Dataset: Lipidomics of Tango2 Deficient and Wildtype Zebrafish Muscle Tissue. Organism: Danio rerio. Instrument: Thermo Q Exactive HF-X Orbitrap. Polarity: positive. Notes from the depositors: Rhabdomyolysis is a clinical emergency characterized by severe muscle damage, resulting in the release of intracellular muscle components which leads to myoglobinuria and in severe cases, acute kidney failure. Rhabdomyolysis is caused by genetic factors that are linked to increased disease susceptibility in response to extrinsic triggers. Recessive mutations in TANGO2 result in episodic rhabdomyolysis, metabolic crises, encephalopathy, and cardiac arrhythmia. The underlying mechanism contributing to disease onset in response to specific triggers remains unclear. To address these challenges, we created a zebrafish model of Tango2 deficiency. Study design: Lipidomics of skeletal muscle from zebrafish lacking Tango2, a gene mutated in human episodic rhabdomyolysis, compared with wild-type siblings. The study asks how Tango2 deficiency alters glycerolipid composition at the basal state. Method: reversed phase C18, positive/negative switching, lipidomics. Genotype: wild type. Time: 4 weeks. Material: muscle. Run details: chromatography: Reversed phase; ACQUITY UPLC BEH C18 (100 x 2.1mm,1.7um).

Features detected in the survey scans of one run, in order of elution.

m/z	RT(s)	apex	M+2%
894.5985	545	7.3e6	-
647.6442	545	6.7e6	-
386.3417	545	5.6e6	-
446.3709	545	4.4e6	-
1649.4486	545	2.9e6	-
736.5471	545	2.8e6	-
1194.8191	547	3.9e7	36
1648.1368	547	2.4e7	78
752.5201	547	1.7e7	-
665.6554	547	7.9e6	-
1034.7213	547	4.2e6	-
1723.4666	547	4.0e6	-
705.5564	547	3.4e6	-
1647.4481	547	3.3e6	-
1498.4101	547	2.8e6	-
1576.0341	548	4.9e7	59
810.5046	548	2.4e7	-
1518.0531	548	9.1e6	-
1460.0699	548	8.4e6	-
826.4793	548	6.1e6	-
1628.1288	548	5.5e6	-
1552.0317	548	4.7e6	-
1206.3350	548	3.6e6	-
898.5953	549	2.7e7	24
764.5219	549	2.5e7	-
1580.0630	549	1.9e7	-
1486.0854	549	1.6e7	-
1606.0846	549	9.4e6	-
678.5086	549	6.7e6	-
772.5503	549	3.8e6	-
1276.3541	549	3.3e6	-
681.6505	549	3.1e6	-
692.5224	551	4.6e7	10
752.5590	551	4.0e7	-
1624.1357	551	3.2e7	50
802.5753	551	2.1e7	-
712.4924	551	1.4e7	17
571.4723	551	1.2e7	-
844.5256	551	5.7e6	-
812.5571	551	4.3e6	-
1278.3539	551	3.8e6	-
796.5838	552	4.9e7	9
1568.0701	552	1.8e7	-
1557.1089	552	9.3e6	-
1204.3368	552	7.1e6	-
880.5154	552	6.0e6	87
1501.4109	552	5.3e6	-
494.5660	552	4.9e6	-
1515.1102	552	4.7e6	-
747.5158	552	4.4e6	-
1576.4287	552	3.1e6	-
723.5340	553	3.1e7	26
599.5040	553	2.6e7	-
1520.1098	553	2.2e7	-
1630.1470	553	1.3e7	-
437.8013	553	1.1e7	-
786.5617	553	1.0e7	-
1559.1163	553	9.4e6	-
1532.1057	553	8.5e6	-
1580.1379	553	7.9e6	-
1623.1513	553	7.6e6	-
1604.1315	553	7.5e6	-
691.5288	553	5.3e6	-
859.5293	553	4.8e6	-
1633.1334	553	4.1e6	-
1548.1049	554	6.1e7	-
1654.1475	554	5.1e7	58
802.5356	554	3.8e7	-
1680.1635	554	1.5e7	59
885.5490	554	7.7e6	-
743.4618	554	2.9e6	-
625.5189	556	5.2e7	12
1510.0874	556	3.2e7	-
1618.0831	556	3.2e7	75
1644.0996	556	1.6e7	73
1469.1108	556	1.4e7	-
1582.0963	556	1.1e7	-
1555.1342	556	8.8e6	-
1567.1175	556	6.8e6	-
524.3133	556	3.4e6	-
713.5592	557	4.0e7	-
1596.1414	557	3.9e7	-
690.5643	557	2.1e7	-
1493.1096	557	1.0e7	101
1352.3728	557	4.6e6	-
1666.1519	558	2.7e7	97
822.6002	558	2.1e7	-
1594.0855	558	2.0e7	-
1498.0860	558	1.2e7	-
1627.1482	558	8.8e6	-
1689.1677	558	8.2e6	-
1472.0695	558	7.8e6	-
677.5603	558	6.5e6	-
1623.1149	558	4.8e6	-
673.5197	560	6.2e7	8
844.5866	560	3.2e7	-
1638.1475	560	2.5e7	-
1692.1593	560	1.7e7	70
720.4957	560	8.1e6	-
654.5104	560	6.1e6	-
